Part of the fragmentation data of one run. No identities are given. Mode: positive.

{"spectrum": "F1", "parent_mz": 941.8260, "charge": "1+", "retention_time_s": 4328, "ms2": {"591.642": 9, "592.605": 10, "603.642": 12, "604.611": 15, "617.626": 4, "618.638": 6, "627.643": 5, "628.630": 7, "640.626": 5, "641.665": 18, "642.632": 30, "654.638": 5, "668.660": 5, "906.905": 11, "924.151": 22, "924.937": 100}}

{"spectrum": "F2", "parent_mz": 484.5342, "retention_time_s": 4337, "ms2": {"328.360": 24, "329.401": 100, "330.376": 97, "356.401": 10, "357.408": 56, "358.387": 68}}

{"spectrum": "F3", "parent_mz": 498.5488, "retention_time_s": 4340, "ms2": {"300.325": 35, "301.328": 100, "302.332": 75, "329.360": 12, "330.363": 11, "339.381": 16, "340.384": 19, "410.464": 5, "498.550": 20}}

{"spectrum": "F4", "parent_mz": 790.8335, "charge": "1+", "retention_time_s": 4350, "ms2": {"605.628": 9, "737.842": 13, "755.888": 100, "772.934": 6, "773.875": 25}}

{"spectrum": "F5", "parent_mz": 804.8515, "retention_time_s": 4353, "ms2": {"184.073": 100, "786.841": 8}}

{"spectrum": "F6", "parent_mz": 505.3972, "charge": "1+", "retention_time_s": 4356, "ms2": {"149.196": 4, "151.128": 8, "165.201": 6, "211.191": 4, "221.134": 5, "231.194": 5, "283.168": 7, "393.475": 6, "417.490": 8, "431.468": 5, "477.085": 4, "487.512": 100, "488.504": 21, "497.189": 8}}

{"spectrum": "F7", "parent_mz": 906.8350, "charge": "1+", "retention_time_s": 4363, "ms2": {"577.561": 12, "578.544": 37, "579.523": 34, "603.598": 10, "604.659": 39, "605.657": 69, "606.588": 92, "607.503": 100, "631.594": 5, "632.606": 21, "633.581": 26, "888.976": 5, "889.839": 37}}

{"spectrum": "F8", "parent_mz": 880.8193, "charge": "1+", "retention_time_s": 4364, "ms2": {"551.570": 6, "552.549": 15, "553.545": 13, "577.655": 21, "578.640": 76, "579.591": 100, "580.560": 77, "581.520": 76, "605.631": 17, "606.596": 64, "607.550": 79, "863.820": 21}}

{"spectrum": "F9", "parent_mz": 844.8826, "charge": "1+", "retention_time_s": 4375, "ms2": {"184.130": 4, "537.672": 11, "576.608": 4, "660.697": 5, "771.942": 5, "785.835": 8, "789.774": 16, "809.969": 16, "810.928": 19, "818.034": 4, "827.872": 76, "828.891": 100}}

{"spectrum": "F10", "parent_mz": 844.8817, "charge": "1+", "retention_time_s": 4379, "ms2": {"184.078": 9, "536.680": 12, "576.638": 4, "659.782": 12, "701.903": 6, "786.870": 8, "788.912": 25, "792.030": 4, "798.989": 5, "809.025": 12, "809.956": 28, "813.111": 5, "826.955": 82, "827.953": 100}}

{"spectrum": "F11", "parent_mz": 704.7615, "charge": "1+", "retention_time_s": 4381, "ms2": {"184.023": 8, "340.403": 78, "368.381": 6, "668.807": 8, "669.809": 13, "670.853": 5, "686.805": 79, "687.811": 100}}

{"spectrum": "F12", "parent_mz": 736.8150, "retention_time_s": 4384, "ms2": {"356.418": 13, "371.398": 6, "680.894": 7, "718.010": 7, "719.299": 49, "719.913": 100}}

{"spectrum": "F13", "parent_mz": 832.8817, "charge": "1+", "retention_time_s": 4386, "ms2": {"184.073": 100}}

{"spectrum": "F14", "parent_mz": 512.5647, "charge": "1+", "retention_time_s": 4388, "ms2": {"356.388": 20, "357.391": 87, "358.394": 100}}

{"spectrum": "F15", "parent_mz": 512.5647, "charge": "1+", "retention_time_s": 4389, "ms2": {"357.435": 100, "358.358": 100}}

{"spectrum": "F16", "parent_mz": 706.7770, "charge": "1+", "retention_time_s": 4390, "ms2": {"184.064": 10, "323.335": 6, "351.336": 8, "356.402": 41, "384.391": 4, "426.404": 31, "646.767": 4, "660.679": 4, "688.775": 33, "689.803": 100}}

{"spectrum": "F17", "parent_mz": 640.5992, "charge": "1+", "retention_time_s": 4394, "ms2": {"267.279": 73, "269.270": 9, "279.920": 8, "283.259": 17, "311.284": 10, "313.275": 7, "340.308": 12, "341.264": 11, "352.769": 9, "356.306": 13, "361.383": 8, "369.371": 84, "386.364": 14, "400.458": 37, "401.473": 100, "402.314": 64, "428.334": 8, "470.958": 7, "509.403": 20, "510.588": 12, "513.386": 7, "522.496": 10, "550.647": 18, "551.726": 7, "552.616": 13, "568.645": 8, "580.360": 7, "581.317": 7, "582.454": 9, "584.543": 12, "585.566": 9, "604.891": 11, "621.812": 80, "622.726": 83, "623.618": 91, "624.471": 22}}

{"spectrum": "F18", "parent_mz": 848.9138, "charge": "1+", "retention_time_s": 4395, "ms2": {"549.497": 38, "551.593": 10, "575.608": 27, "577.477": 35, "603.585": 7, "772.886": 5, "773.941": 8, "795.896": 21, "813.886": 50, "830.878": 38, "831.882": 100}}

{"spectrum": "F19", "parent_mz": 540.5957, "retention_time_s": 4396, "ms2": {"300.325": 43, "301.329": 100, "302.332": 55, "329.360": 4, "339.381": 4, "540.598": 9}}

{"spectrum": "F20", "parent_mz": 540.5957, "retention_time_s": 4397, "ms2": {"302.341": 100}}

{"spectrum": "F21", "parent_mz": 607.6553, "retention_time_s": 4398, "ms2": {"93.054": 1, "168.115": 1, "282.315": 1, "282.711": 1, "296.331": 1, "408.807": 1, "529.415": 1, "588.651": 1, "597.452": 1, "607.656": 100}}

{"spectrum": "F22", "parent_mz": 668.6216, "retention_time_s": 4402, "ms2": {"171.215": 5, "203.143": 5, "205.145": 7, "295.201": 52, "302.339": 5, "311.348": 10, "332.318": 6, "340.211": 22, "354.116": 13, "369.293": 43, "370.343": 100, "371.319": 93, "372.077": 5, "397.241": 7, "399.345": 6, "480.529": 5, "513.402": 5, "514.653": 8, "521.599": 8, "522.665": 11, "568.450": 4, "573.854": 4, "576.717": 5, "577.732": 6, "578.740": 44, "580.735": 5, "583.428": 7, "593.669": 4, "610.571": 7, "611.981": 10, "612.817": 8, "622.762": 6, "632.806": 6, "650.621": 60, "651.523": 29, "652.297": 76}}

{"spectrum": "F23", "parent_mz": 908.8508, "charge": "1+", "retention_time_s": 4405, "ms2": {"552.549": 5, "578.583": 10, "579.587": 17, "580.593": 21, "581.575": 18, "605.662": 25, "606.668": 90, "607.599": 100, "608.569": 30, "609.575": 32, "633.671": 5, "634.641": 20, "635.606": 29, "891.894": 14}}

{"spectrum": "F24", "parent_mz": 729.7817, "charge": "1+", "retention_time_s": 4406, "ms2": {"165.100": 6, "295.272": 5, "323.345": 6, "337.325": 5, "365.364": 7, "393.461": 10, "407.427": 8, "421.424": 10, "435.452": 8, "449.501": 9, "463.519": 9, "477.499": 9, "491.482": 8, "505.562": 8, "519.612": 10, "533.593": 11, "547.590": 10, "561.641": 8, "575.638": 9, "589.650": 11, "603.662": 10, "617.680": 9, "631.708": 9, "645.842": 14, "659.875": 10, "673.781": 13, "711.827": 100}}

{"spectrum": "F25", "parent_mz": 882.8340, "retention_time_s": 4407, "ms2": {"579.672": 29, "580.686": 97, "581.635": 100, "607.729": 10, "608.681": 37, "609.677": 50}}

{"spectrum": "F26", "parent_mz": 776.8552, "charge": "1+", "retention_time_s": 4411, "ms2": {"370.396": 7, "758.321": 8, "759.226": 27, "759.897": 100}}

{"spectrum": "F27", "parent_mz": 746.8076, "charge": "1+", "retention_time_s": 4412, "ms2": {"183.980": 10, "284.319": 4, "340.356": 11, "605.547": 14, "710.821": 6, "711.822": 13, "728.854": 47, "729.821": 100}}

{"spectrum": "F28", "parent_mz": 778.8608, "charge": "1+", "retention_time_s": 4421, "ms2": {"356.400": 12, "371.414": 4, "372.382": 4, "760.635": 14, "761.808": 100, "778.861": 19}}

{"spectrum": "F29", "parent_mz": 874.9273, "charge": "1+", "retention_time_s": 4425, "ms2": {"575.547": 7, "603.587": 4, "801.010": 4, "821.997": 12, "839.092": 5, "840.007": 100, "857.145": 13, "858.014": 30}}

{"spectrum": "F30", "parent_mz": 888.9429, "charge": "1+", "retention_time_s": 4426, "ms2": {"297.307": 5, "325.326": 5, "353.413": 5, "409.427": 6, "437.494": 5, "589.610": 10, "603.438": 5, "604.635": 8, "832.937": 4, "835.937": 8, "842.827": 4, "853.043": 9, "853.940": 44, "870.955": 63, "871.937": 100}}

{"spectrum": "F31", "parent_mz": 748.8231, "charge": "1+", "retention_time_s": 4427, "ms2": {"183.922": 9, "300.376": 20, "328.337": 4, "338.368": 5, "340.397": 4, "356.394": 21, "364.215": 6, "426.428": 30, "713.787": 7, "730.035": 6, "730.992": 52, "731.829": 100}}

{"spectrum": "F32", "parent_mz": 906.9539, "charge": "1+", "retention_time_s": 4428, "ms2": {"551.681": 5, "577.590": 9, "579.653": 20, "604.794": 5, "605.646": 100, "606.645": 11, "607.646": 37, "633.695": 23, "635.704": 6, "842.047": 5, "854.089": 6, "872.189": 5, "889.111": 14, "889.995": 11}}

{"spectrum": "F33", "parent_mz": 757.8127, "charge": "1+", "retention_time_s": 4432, "ms2": {"193.175": 6, "323.394": 4, "337.388": 5, "379.412": 7, "393.346": 5, "407.454": 6, "421.458": 8, "449.485": 6, "463.489": 7, "477.492": 6, "505.685": 8, "519.633": 7, "533.642": 9, "547.562": 12, "561.688": 11, "575.646": 9, "589.640": 7, "603.711": 12, "617.810": 9, "631.735": 9, "645.755": 12, "655.843": 4, "659.884": 4, "673.881": 11, "687.877": 7, "701.856": 8, "739.853": 100}}

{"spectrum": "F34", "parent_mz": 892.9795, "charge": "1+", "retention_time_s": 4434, "ms2": {"837.847": 9, "857.121": 11, "858.108": 13, "875.032": 100, "876.076": 9}}

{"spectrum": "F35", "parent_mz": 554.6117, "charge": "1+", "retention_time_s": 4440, "ms2": {"283.319": 5, "296.331": 6, "297.335": 6, "356.388": 24, "357.391": 100, "358.394": 91, "535.599": 6, "554.613": 74}}

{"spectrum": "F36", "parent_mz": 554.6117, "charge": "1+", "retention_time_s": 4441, "ms2": {"358.381": 100, "554.609": 10}}

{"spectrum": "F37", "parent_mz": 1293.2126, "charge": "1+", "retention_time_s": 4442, "ms2": {"574.570": 6, "619.604": 6, "667.774": 24, "683.795": 7, "692.949": 7, "869.883": 8, "893.620": 9, "970.721": 6, "982.219": 5, "1024.304": 8, "1039.949": 15, "1040.959": 6, "1041.868": 50, "1042.994": 35, "1053.469": 5, "1060.940": 13, "1082.881": 7, "1099.085": 11, "1120.549": 8, "1121.597": 10, "1182.192": 10, "1204.447": 7, "1222.382": 8, "1230.195": 5, "1231.408": 11, "1234.357": 16, "1234.964": 5, "1238.271": 15, "1239.709": 6, "1248.353": 25, "1250.561": 9, "1257.169": 7, "1258.638": 11, "1262.362": 9, "1265.355": 7, "1276.341": 100}}

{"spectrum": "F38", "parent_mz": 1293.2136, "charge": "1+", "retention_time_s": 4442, "ms2": {"517.430": 7, "536.044": 6, "629.715": 4, "666.649": 22, "667.538": 6, "688.696": 5, "694.734": 6, "924.654": 6, "1001.033": 6, "1025.119": 5, "1040.639": 5, "1041.896": 24, "1042.790": 6, "1121.173": 6, "1122.053": 4, "1147.198": 6, "1150.373": 4, "1162.565": 6, "1163.279": 8, "1181.229": 6, "1192.126": 4, "1193.165": 4, "1219.422": 4, "1233.455": 15, "1235.417": 9, "1238.159": 5, "1248.597": 9, "1257.437": 14, "1258.443": 4, "1275.460": 100, "1276.673": 11}}

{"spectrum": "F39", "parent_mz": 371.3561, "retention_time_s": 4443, "ms2": {"135.133": 51, "136.135": 45, "147.165": 41, "148.158": 37, "149.192": 37, "150.135": 29, "161.175": 40, "162.189": 62, "163.182": 35, "175.190": 27, "176.213": 40, "189.208": 23, "190.231": 49, "203.253": 24, "204.185": 49, "205.225": 35, "216.230": 40, "218.267": 22, "231.289": 25, "233.254": 27, "234.259": 55, "235.286": 47, "243.255": 30, "244.291": 100, "245.253": 85, "247.281": 23, "248.301": 24, "258.270": 58, "259.283": 59, "260.267": 50, "261.306": 53, "274.327": 40, "275.333": 46, "287.303": 22, "288.348": 47, "289.323": 63}}

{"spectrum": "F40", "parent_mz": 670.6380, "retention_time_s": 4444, "ms2": {"165.094": 8, "194.233": 7, "255.199": 7, "267.195": 7, "291.147": 8, "295.219": 22, "296.349": 30, "332.409": 5, "340.121": 11, "341.054": 6, "369.399": 7, "370.410": 33, "371.335": 16, "382.310": 8, "391.302": 8, "396.350": 8, "425.379": 9, "483.847": 8, "502.483": 7, "509.528": 8, "510.466": 6, "523.478": 15, "542.428": 6, "552.596": 12, "553.748": 40, "559.394": 5, "571.486": 7, "585.361": 6, "607.609": 7, "610.456": 5, "611.986": 5, "614.619": 19, "634.517": 9, "638.833": 7, "652.576": 85, "653.448": 100}}

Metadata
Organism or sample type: Homo sapiens
Mass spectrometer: LTQ Orbitrap Velos
Material: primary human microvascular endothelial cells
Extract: MPLEx chloroform phase (lipids)
Treatment: icMERS-CoV infection
Time: 24 h
Method: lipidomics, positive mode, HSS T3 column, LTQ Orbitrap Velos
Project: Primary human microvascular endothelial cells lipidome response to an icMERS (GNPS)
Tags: omics, lipidomics, MERS-CoV
MassIVE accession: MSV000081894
